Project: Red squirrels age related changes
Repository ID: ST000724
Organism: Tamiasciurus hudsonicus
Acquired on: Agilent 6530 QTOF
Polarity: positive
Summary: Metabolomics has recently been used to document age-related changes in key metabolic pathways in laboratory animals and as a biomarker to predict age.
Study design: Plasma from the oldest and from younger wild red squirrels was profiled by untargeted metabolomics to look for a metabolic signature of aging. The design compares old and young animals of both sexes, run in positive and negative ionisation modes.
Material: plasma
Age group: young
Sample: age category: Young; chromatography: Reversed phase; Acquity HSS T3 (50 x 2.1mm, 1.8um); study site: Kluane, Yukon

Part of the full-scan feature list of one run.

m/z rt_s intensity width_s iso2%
402.357 1390 7.9e3 3 -
225.649 1390 7.6e3 3 -
455.272 1390 7.6e3 3 -
498.269 1390 7.0e3 4 -
129.054 1390 5.8e3 3 -
823.624 1390 5.4e3 2 -
409.274 1390 5.3e3 3 -
886.574 1390 3.7e3 3 -
241.180 1390 3.6e3 3 -
388.341 1390 3.6e3 2 -
57.071 1390 2.9e3 2 -
456.270 1390 2.8e3 5 -
363.289 1390 2.7e3 4 -
512.247 1390 2.2e3 2 -
399.277 1390 2.1e3 4 -
479.369 1390 4.6e3 3 -
383.331 1390 4.3e3 5 -
475.326 1390 2.8e3 15 -
804.569 1391 1.0e4 9 -
435.749 1391 4.6e3 3 -
927.743 1391 3.3e3 7 73
513.326 1391 3.3e3 3 -
701.547 1391 3.1e3 25 -
936.523 1391 2.1e3 8 -
937.738 1391 2.1e3 6 -
826.554 1391 1.1e4 12 -
447.762 1391 9.3e3 10 -
468.405 1391 8.8e3 2 -
496.436 1391 7.7e3 3 -
448.766 1391 5.6e3 12 -
876.706 1391 5.2e3 5 -
450.768 1391 5.0e3 4 -
525.278 1391 4.3e3 3 -
74.096 1391 3.0e3 6 -
421.759 1391 2.8e3 4 -
770.529 1391 2.6e3 7 -
451.779 1391 2.4e3 4 -
880.006 1392 3.8e3 5 -
849.568 1392 3.3e3 3 -
139.985 1392 3.1e3 13 -
135.926 1392 2.9e3 17 -
778.517 1392 2.1e3 4 -
486.364 1392 2.1e3 4 -
449.773 1392 3.4e3 7 -
883.755 1392 2.8e3 18 -
167.068 1392 2.1e3 12 -
437.766 1393 6.3e3 4 -
866.581 1393 6.0e3 4 -
914.539 1393 4.8e3 8 -
915.527 1393 4.6e3 12 48
445.760 1393 4.2e3 7 -
906.573 1393 4.2e3 4 -
912.566 1393 4.0e3 6 -
924.557 1393 3.3e3 4 64
439.768 1393 2.6e3 16 -
768.503 1393 2.2e3 5 -
862.562 1393 1.2e4 7 -
803.561 1393 6.7e3 9 -
913.555 1393 3.0e3 4 -
885.549 1393 3.0e3 17 -
854.044 1393 2.6e3 7 -
446.753 1393 2.3e3 7 -
873.569 1394 1.0e4 6 -
852.558 1394 5.6e3 6 -
467.209 1394 3.8e3 3 -
366.229 1394 3.5e3 3 -
422.260 1394 3.4e3 5 -
607.497 1394 8.4e3 3 -
182.630 1394 7.7e3 5 -
421.257 1394 6.9e3 5 -
364.713 1394 6.9e3 4 -
809.541 1394 6.8e3 3 -
851.578 1394 6.7e3 5 -
380.226 1394 6.4e3 4 -
831.548 1394 6.2e3 5 -
408.253 1394 5.4e3 5 -
365.251 1394 5.3e3 3 -
369.231 1394 5.0e3 3 -
547.886 1394 4.9e3 4 -
444.257 1394 4.8e3 4 -
808.555 1394 4.0e3 8 -
824.042 1394 3.9e3 5 -
439.279 1394 3.8e3 3 -
885.537 1394 3.1e3 3 -
329.244 1394 2.6e3 3 -
430.272 1394 2.5e3 10 -
887.552 1394 2.4e3 7 -
203.144 1394 2.4e3 4 -
870.523 1395 7.3e3 4 -
780.530 1395 4.2e3 6 -
344.698 1395 3.3e3 4 -
399.254 1395 2.8e3 3 -
811.029 1395 2.4e3 2 -
770.517 1395 2.4e3 3 -
801.561 1395 7.4e3 2 -
888.562 1395 3.5e3 7 -
378.780 1395 2.7e3 3 -
415.755 1395 2.4e3 4 -
477.356 1395 2.4e3 6 -
422.753 1395 2.1e3 5 -
